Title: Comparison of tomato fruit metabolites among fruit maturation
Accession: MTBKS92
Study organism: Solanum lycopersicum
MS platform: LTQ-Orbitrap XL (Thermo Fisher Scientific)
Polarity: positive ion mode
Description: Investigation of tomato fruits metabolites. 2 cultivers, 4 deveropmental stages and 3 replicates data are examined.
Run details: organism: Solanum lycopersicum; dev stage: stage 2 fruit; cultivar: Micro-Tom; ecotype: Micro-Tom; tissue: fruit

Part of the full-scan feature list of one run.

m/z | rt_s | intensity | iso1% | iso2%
579.329 | 1532 | 5.9e4 | - | -
199.205 | 1532 | 5.6e4 | - | -
796.775 | 1532 | 4.3e4 | - | -
327.495 | 1533 | 2.2e5 | - | -
578.456 | 1533 | 2.0e5 | - | -
223.060 | 1533 | 1.3e5 | - | -
545.257 | 1533 | 1.3e5 | - | -
577.866 | 1533 | 1.3e5 | - | -
578.291 | 1533 | 1.1e5 | - | -
526.330 | 1533 | 1.0e5 | - | -
198.402 | 1533 | 9.5e4 | - | -
577.922 | 1533 | 8.7e4 | - | -
526.339 | 1533 | 8.6e4 | - | -
526.246 | 1533 | 7.5e4 | - | -
580.024 | 1533 | 6.1e4 | - | -
577.832 | 1533 | 6.1e4 | - | -
695.713 | 1534 | 2.3e5 | 122 | -
559.756 | 1534 | 2.1e5 | 83 | -
578.348 | 1534 | 1.6e5 | 33 | -
578.513 | 1534 | 1.2e5 | - | -
552.762 | 1534 | 1.0e5 | - | -
577.856 | 1534 | 1.0e5 | - | -
577.938 | 1534 | 9.1e4 | - | -
577.995 | 1534 | 8.1e4 | - | -
1034.420 | 1534 | 7.5e4 | - | -
578.112 | 1534 | 5.1e4 | - | -
583.326 | 1534 | 4.6e4 | - | -
358.840 | 1534 | 4.6e4 | - | -
459.159 | 1535 | 3.6e5 | - | -
544.739 | 1535 | 3.5e5 | 41 | -
526.273 | 1535 | 3.4e5 | - | -
1035.602 | 1535 | 2.3e5 | - | -
416.340 | 1535 | 1.7e5 | - | -
327.481 | 1535 | 1.7e5 | - | -
1035.612 | 1535 | 1.5e5 | - | -
526.815 | 1535 | 1.4e5 | - | -
539.803 | 1535 | 1.3e5 | - | -
436.742 | 1535 | 1.1e5 | - | -
1085.575 | 1535 | 1.1e5 | - | -
696.716 | 1535 | 1.0e5 | - | -
529.759 | 1535 | 8.4e4 | - | -
711.362 | 1535 | 8.2e4 | - | -
1034.737 | 1535 | 8.0e4 | - | -
356.730 | 1535 | 7.7e4 | - | -
526.256 | 1535 | 7.4e4 | - | -
708.345 | 1535 | 7.3e4 | - | -
698.357 | 1535 | 6.8e4 | - | -
577.907 | 1535 | 6.7e4 | - | -
533.301 | 1535 | 6.5e4 | - | -
198.408 | 1535 | 4.7e4 | - | -
568.259 | 1535 | 4.4e4 | - | -
578.085 | 1535 | 4.3e4 | - | -
144.065 | 1535 | 4.2e4 | - | -
539.762 | 1536 | 2.4e5 | 64 | -
358.506 | 1536 | 1.4e5 | - | -
577.846 | 1536 | 1.3e5 | - | -
551.768 | 1536 | 9.5e4 | - | -
577.968 | 1536 | 7.9e4 | - | -
526.229 | 1536 | 6.4e4 | - | -
569.244 | 1536 | 6.2e4 | - | -
1034.374 | 1536 | 5.2e4 | - | -
295.097 | 1538 | 1.4e5 | - | -
463.209 | 1538 | 6.4e4 | - | -
578.544 | 1538 | 4.4e4 | - | -
526.238 | 1539 | 5.9e4 | - | -
526.260 | 1539 | 5.9e4 | - | -
577.986 | 1539 | 5.7e4 | - | -
579.453 | 1539 | 3.9e4 | - | -
613.302 | 1539 | 3.8e4 | - | -
526.267 | 1540 | 1.3e5 | - | -
235.184 | 1540 | 3.8e4 | - | -
578.004 | 1541 | 4.0e4 | - | -
327.507 | 1542 | 1.1e5 | - | -
457.144 | 1542 | 8.4e4 | - | -
577.823 | 1542 | 5.9e4 | - | -
103.112 | 1544 | 4.7e4 | - | -
100.279 | 1545 | 1.0e5 | - | -
100.391 | 1545 | 3.9e4 | - | -
555.296 | 1546 | 3.1e5 | 58 | -
1092.559 | 1546 | 2.1e5 | 60 | 21
460.272 | 1546 | 1.8e5 | 50 | -
474.358 | 1547 | 9.0e4 | 38 | -
166.086 | 1549 | 4.0e4 | - | -
811.919 | 1551 | 6.7e4 | - | -
901.480 | 1551 | 4.3e4 | - | -
230.175 | 1553 | 7.4e4 | - | -
212.165 | 1553 | 4.6e4 | - | -
576.389 | 1554 | 2.0e5 | 30 | -
1032.538 | 1554 | 1.8e5 | 51 | -
525.286 | 1554 | 1.3e5 | 62 | -
1070.575 | 1555 | 7.0e4 | 55 | -
541.299 | 1555 | 4.2e4 | - | -
1136.549 | 1562 | 3.4e5 | 52 | 21
518.347 | 1562 | 1.2e5 | 33 | -
113.964 | 1562 | 3.9e4 | - | -
565.761 | 1569 | 4.2e4 | - | -
652.406 | 1569 | 4.0e4 | 37 | -
909.612 | 1571 | 1.6e5 | 25 | -
909.362 | 1571 | 1.6e5 | 83 | -
355.727 | 1571 | 9.1e4 | 35 | -
511.288 | 1572 | 2.0e5 | 48 | -
182.985 | 1572 | 1.1e5 | - | -
1049.554 | 1572 | 9.2e4 | 62 | 21
910.113 | 1572 | 8.9e4 | - | -
909.111 | 1572 | 7.0e4 | - | -
1048.569 | 1572 | 6.6e4 | - | -
421.748 | 1572 | 6.6e4 | 51 | -
533.301 | 1572 | 5.1e4 | 61 | -
592.421 | 1572 | 4.8e4 | 46 | -
100.389 | 1574 | 5.9e4 | - | -
938.532 | 1574 | 5.1e4 | 54 | -
1101.696 | 1576 | 1.6e5 | - | -
231.106 | 1582 | 3.8e4 | - | -
123.080 | 1586 | 8.4e4 | - | -
171.102 | 1586 | 4.3e4 | - | -
211.133 | 1586 | 3.9e4 | - | -
1024.406 | 1588 | 1.9e5 | 30 | -
1024.156 | 1588 | 1.8e5 | 90 | -
1024.907 | 1588 | 9.4e4 | - | -
1023.905 | 1588 | 7.5e4 | - | -
388.175 | 1590 | 5.4e4 | - | -
163.039 | 1592 | 8.8e4 | - | -
590.405 | 1592 | 6.1e4 | 40 | -
132.004 | 1592 | 5.6e4 | - | -
1046.553 | 1592 | 5.1e4 | 73 | -
661.155 | 1592 | 4.7e4 | 33 | -
379.573 | 1592 | 4.2e4 | - | -
216.196 | 1593 | 8.1e4 | - | -
532.294 | 1593 | 4.9e4 | 79 | -
158.003 | 1595 | 1.8e5 | - | -
540.947 | 1595 | 4.7e4 | - | -
199.200 | 1595 | 3.9e4 | - | -
1348.675 | 1597 | 4.9e4 | 80 | -
523.254 | 1603 | 1.3e5 | 31 | -
1102.700 | 1603 | 1.0e5 | - | -
275.200 | 1603 | 6.9e4 | 17 | -
805.329 | 1603 | 5.3e4 | 50 | -
823.340 | 1605 | 1.0e5 | - | -
141.959 | 1605 | 9.9e4 | - | -
371.316 | 1607 | 5.5e4 | - | -
163.133 | 1607 | 4.5e4 | - | -
540.612 | 1609 | 5.0e4 | - | -
1004.543 | 1613 | 1.5e5 | 47 | 13
548.394 | 1613 | 6.1e4 | 37 | -
899.464 | 1615 | 3.9e4 | 49 | -
1181.595 | 1617 | 2.9e5 | 64 | 22
582.276 | 1617 | 1.7e5 | 25 | -
1216.633 | 1617 | 9.8e4 | 61 | 29
887.500 | 1617 | 9.2e4 | 42 | -
237.187 | 1617 | 3.8e4 | - | -
195.088 | 1629 | 2.2e5 | 10 | -
753.406 | 1629 | 1.8e5 | 46 | 14
823.340 | 1629 | 1.8e5 | 40 | 13
740.458 | 1629 | 6.4e4 | 36 | -
661.287 | 1629 | 6.3e4 | 36 | -
650.426 | 1629 | 4.1e4 | - | -
609.266 | 1629 | 3.9e4 | - | -
1118.723 | 1631 | 1.7e5 | 79 | 28
126.055 | 1631 | 5.8e4 | - | -
151.097 | 1631 | 5.0e4 | - | -
457.155 | 1636 | 1.7e5 | 20 | -
116.508 | 1636 | 4.3e4 | - | -
430.368 | 1638 | 1.3e5 | 29 | -
547.317 | 1638 | 6.5e4 | 64 | -
147.031 | 1640 | 8.9e4 | - | -
608.268 | 1640 | 7.1e4 | - | -
177.034 | 1642 | 4.2e4 | - | -
645.292 | 1647 | 1.2e5 | 43 | -
476.228 | 1651 | 6.5e4 | 31 | -
227.128 | 1651 | 5.1e4 | - | -
541.264 | 1655 | 7.4e4 | - | -
596.328 | 1655 | 4.4e4 | - | -
523.254 | 1657 | 8.1e4 | 34 | -
558.291 | 1657 | 7.4e4 | 25 | -
275.200 | 1657 | 7.2e4 | - | -
607.265 | 1658 | 2.1e5 | - | -
918.506 | 1660 | 1.5e5 | 58 | 19
255.159 | 1660 | 3.8e4 | - | -
420.223 | 1664 | 5.5e4 | 27 | -
364.233 | 1664 | 4.0e4 | - | -
775.447 | 1666 | 1.1e5 | 36 | -
167.013 | 1666 | 6.7e4 | - | -
1010.151 | 1666 | 5.3e4 | 48 | -
124.015 | 1666 | 4.8e4 | - | -
267.159 | 1666 | 4.1e4 | - | -
157.086 | 1666 | 4.1e4 | - | -
1346.199 | 1666 | 3.8e4 | 48 | -
542.260 | 1667 | 9.9e4 | 30 | -
940.548 | 1667 | 4.0e4 | - | -
594.400 | 1669 | 1.9e5 | 34 | -
1050.548 | 1669 | 1.1e5 | 59 | 21
534.291 | 1669 | 8.4e4 | 41 | -
1123.678 | 1669 | 4.6e4 | 74 | 29
275.091 | 1671 | 8.4e4 | - | -
125.986 | 1674 | 7.0e4 | - | -
371.993 | 1677 | 7.2e4 | 20 | -
273.020 | 1678 | 6.5e4 | 35 | -
343.039 | 1678 | 4.1e4 | - | -
197.042 | 1678 | 3.9e4 | - | -
357.028 | 1679 | 1.4e5 | - | -
583.091 | 1682 | 6.1e4 | - | -
273.166 | 1682 | 6.0e4 | - | -
327.527 | 1682 | 5.6e4 | - | -
273.000 | 1682 | 5.3e4 | - | -
376.016 | 1682 | 4.6e4 | - | -
274.061 | 1682 | 4.4e4 | - | -
235.185 | 1683 | 5.4e4 | - | -
273.099 | 1684 | 2.7e5 | 31 | -
273.042 | 1684 | 2.6e5 | 10 | -
273.106 | 1684 | 2.5e5 | 13 | -
274.084 | 1684 | 1.5e5 | - | -
577.693 | 1684 | 5.9e4 | - | -
327.523 | 1684 | 5.8e4 | - | -
567.114 | 1684 | 5.8e4 | - | -
577.662 | 1684 | 5.1e4 | - | -
119.049 | 1684 | 4.7e4 | - | -
274.047 | 1684 | 4.5e4 | - | -
855.160 | 1685 | 1.5e5 | 44 | 16
199.203 | 1685 | 9.9e4 | - | -
274.126 | 1685 | 8.3e4 | - | -
171.029 | 1685 | 8.2e4 | - | -
409.048 | 1685 | 7.7e4 | - | -
577.721 | 1685 | 5.5e4 | - | -
189.734 | 1685 | 4.8e4 | - | -
189.751 | 1685 | 4.5e4 | - | -
700.654 | 1685 | 4.0e4 | - | -
255.065 | 1685 | 3.9e4 | - | -
577.649 | 1685 | 3.9e4 | - | -
870.124 | 1687 | 1.0e5 | 43 | -
189.742 | 1687 | 5.1e4 | - | -
189.726 | 1687 | 4.8e4 | - | -
189.729 | 1687 | 4.6e4 | - | -
189.737 | 1687 | 4.6e4 | - | -
189.721 | 1687 | 4.5e4 | - | -
577.707 | 1687 | 4.4e4 | - | -
273.558 | 1687 | 4.2e4 | - | -
577.588 | 1687 | 4.0e4 | - | -
841.171 | 1688 | 1.5e5 | 51 | -
543.129 | 1688 | 1.4e5 | 30 | -
272.031 | 1688 | 7.6e4 | - | -
327.516 | 1688 | 7.6e4 | - | -
571.109 | 1688 | 7.0e4 | - | -
564.118 | 1688 | 6.7e4 | 78 | -
189.732 | 1688 | 5.3e4 | - | -
366.026 | 1688 | 5.2e4 | - | -
189.746 | 1688 | 4.7e4 | - | -
272.552 | 1688 | 4.6e4 | - | -
189.755 | 1688 | 4.3e4 | - | -
1195.589 | 1688 | 4.2e4 | - | -
382.077 | 1688 | 4.1e4 | - | -
189.717 | 1688 | 4.0e4 | - | -
577.816 | 1688 | 3.9e4 | - | -
273.370 | 1688 | 3.8e4 | - | -
273.094 | 1689 | 3.1e5 | 18 | -
273.056 | 1689 | 2.7e5 | 19 | -
341.051 | 1689 | 1.2e5 | - | -
273.119 | 1689 | 1.1e5 | 28 | -
274.064 | 1689 | 1.1e5 | - | -
273.126 | 1689 | 9.9e4 | 29 | -
273.029 | 1689 | 9.9e4 | - | -
274.093 | 1689 | 9.1e4 | - | -
199.206 | 1689 | 6.8e4 | - | -
411.048 | 1689 | 5.7e4 | - | -
123.044 | 1689 | 5.4e4 | - | -
577.580 | 1689 | 4.9e4 | - | -
189.738 | 1689 | 4.6e4 | - | -
577.742 | 1689 | 4.3e4 | - | -
273.096 | 1690 | 3.4e5 | 16 | -
273.101 | 1690 | 2.4e5 | 15 | -
273.049 | 1690 | 2.2e5 | 17 | -
273.045 | 1690 | 1.6e5 | - | -
327.534 | 1690 | 5.1e4 | - | -
370.022 | 1691 | 8.0e4 | - | -
372.017 | 1691 | 4.1e4 | - | -
273.091 | 1693 | 2.5e5 | 18 | -
273.051 | 1693 | 2.0e5 | 19 | -
273.510 | 1693 | 3.9e4 | - | -
273.036 | 1694 | 9.5e4 | - | -
398.055 | 1694 | 6.3e4 | - | -
199.203 | 1695 | 6.1e4 | - | -
577.861 | 1695 | 4.3e4 | - | -
272.987 | 1695 | 4.1e4 | - | -
596.060 | 1695 | 3.8e4 | - | -
602.311 | 1698 | 1.1e5 | 28 | -
577.825 | 1698 | 5.9e4 | - | -
358.067 | 1699 | 7.6e4 | - | -
504.280 | 1700 | 4.6e4 | - | -
377.097 | 1702 | 4.8e4 | - | -
586.249 | 1703 | 4.9e4 | 31 | -
238.071 | 1710 | 6.2e4 | - | -
1086.606 | 1711 | 4.6e4 | 73 | -
1069.579 | 1713 | 4.0e4 | 50 | -
195.088 | 1715 | 1.8e5 | - | -
214.180 | 1715 | 1.4e5 | 14 | -
362.217 | 1715 | 3.9e4 | - | -
235.175 | 1720 | 4.4e4 | - | -
235.185 | 1722 | 5.3e4 | - | -
235.175 | 1740 | 3.8e4 | - | -
584.275 | 1753 | 1.1e5 | 36 | -
195.088 | 1768 | 2.1e5 | - | -
627.207 | 1771 | 8.9e4 | 30 | -
226.180 | 1777 | 3.1e5 | 13 | -
177.034 | 1797 | 4.6e4 | - | -
578.405 | 1799 | 6.2e4 | - | -
318.191 | 1801 | 4.4e4 | - | -
195.088 | 1803 | 2.1e5 | - | -
235.176 | 1805 | 5.0e4 | - | -
536.758 | 1807 | 6.9e4 | 47 | -
834.376 | 1811 | 5.1e4 | - | -
195.088 | 1828 | 1.9e5 | - | -
857.324 | 1832 | 4.6e4 | 43 | -
183.102 | 1839 | 5.0e4 | - | -
158.154 | 1841 | 3.8e4 | - | -
235.175 | 1855 | 4.5e4 | - | -
173.154 | 1865 | 1.1e5 | 10 | -
266.233 | 1866 | 1.2e5 | 15 | -
294.264 | 1866 | 5.3e4 | - | -
199.180 | 1870 | 5.9e4 | - | -
661.287 | 1874 | 6.7e4 | 40 | -
158.003 | 1884 | 1.7e5 | 4 | -
474.158 | 1889 | 4.3e4 | - | -
195.088 | 1894 | 2.2e5 | - | -
811.919 | 1894 | 7.8e4 | - | -
874.992 | 1896 | 7.5e4 | - | -
1104.228 | 1896 | 5.8e4 | - | -
327.516 | 1896 | 5.7e4 | - | -
1103.225 | 1896 | 4.9e4 | - | -
1104.479 | 1896 | 4.3e4 | - | -
1106.466 | 1897 | 6.6e4 | - | -
1106.215 | 1897 | 4.9e4 | 123 | -
1099.478 | 1897 | 4.7e4 | - | -
879.384 | 1897 | 4.7e4 | - | -
121.443 | 1899 | 3.4e5 | - | -
121.527 | 1899 | 3.0e5 | - | -
121.555 | 1899 | 1.8e5 | - | -
121.416 | 1899 | 1.3e5 | - | -
1456.646 | 1899 | 1.1e5 | 198 | -
882.581 | 1899 | 6.7e4 | 28 | -
882.180 | 1899 | 4.3e4 | - | -
885.975 | 1899 | 3.8e4 | - | -
121.582 | 1900 | 7.5e4 | - | -
885.575 | 1900 | 6.2e4 | - | -
885.374 | 1900 | 6.0e4 | 30 | -
874.590 | 1900 | 4.5e4 | - | -
882.381 | 1900 | 4.5e4 | 67 | -
818.412 | 1902 | 1.8e5 | - | -
885.776 | 1902 | 8.7e4 | - | -
874.791 | 1902 | 5.8e4 | - | -
199.181 | 1902 | 5.3e4 | - | -
113.132 | 1902 | 4.8e4 | - | -
189.736 | 1902 | 4.4e4 | - | -
879.583 | 1902 | 4.2e4 | - | -
1093.528 | 1902 | 3.8e4 | 83 | -
1106.967 | 1903 | 6.5e4 | - | -
1098.978 | 1903 | 4.2e4 | 48 | -
1104.728 | 1903 | 4.0e4 | - | -
1135.513 | 1905 | 4.2e4 | 94 | -
1135.763 | 1906 | 3.8e4 | 122 | -
811.418 | 1908 | 2.3e5 | - | -
195.088 | 1913 | 2.0e5 | - | -
416.352 | 1913 | 5.0e4 | - | -
235.185 | 1913 | 4.8e4 | - | -
235.177 | 1913 | 3.9e4 | - | -
235.175 | 1914 | 4.2e4 | - | -
1107.493 | 1916 | 3.6e5 | 74 | -
1107.242 | 1916 | 3.2e5 | 99 | -
199.181 | 1916 | 5.4e4 | - | -
371.316 | 1916 | 5.1e4 | - | -
1106.991 | 1918 | 1.4e5 | - | -
834.909 | 1921 | 4.4e4 | - | -
818.914 | 1925 | 1.5e5 | - | -
834.407 | 1938 | 4.9e4 | - | -
235.175 | 1940 | 4.8e4 | - | -
819.415 | 1951 | 7.8e4 | - | -
954.038 | 1951 | 4.3e4 | - | -
954.238 | 1951 | 4.0e4 | - | -
201.008 | 1953 | 1.7e5 | 9 | -
1192.546 | 1953 | 1.0e5 | 26 | -
1193.047 | 1953 | 6.8e4 | - | -
954.438 | 1953 | 6.8e4 | - | -
931.229 | 1953 | 5.6e4 | 49 | -
1164.035 | 1954 | 1.8e5 | 81 | -
1163.784 | 1954 | 1.3e5 | 135 | -
931.630 | 1954 | 9.2e4 | - | -
931.429 | 1954 | 8.5e4 | 18 | -
931.830 | 1954 | 6.8e4 | - | -
1192.295 | 1954 | 5.6e4 | 157 | -
1163.534 | 1954 | 4.3e4 | - | -
931.028 | 1956 | 4.0e4 | 82 | -
972.429 | 1956 | 3.9e4 | 44 | -
195.088 | 1962 | 2.2e5 | - | -
199.198 | 1962 | 3.9e4 | - | -
626.279 | 1965 | 4.1e4 | - | -
122.096 | 1975 | 7.4e4 | - | -
273.254 | 1979 | 4.1e4 | 21 | -
211.169 | 1984 | 4.2e4 | - | -
235.185 | 1997 | 4.6e4 | 23 | -
195.088 | 2001 | 1.8e5 | - | -
625.254 | 2013 | 4.3e4 | 37 | -
235.185 | 2039 | 5.0e4 | - | -
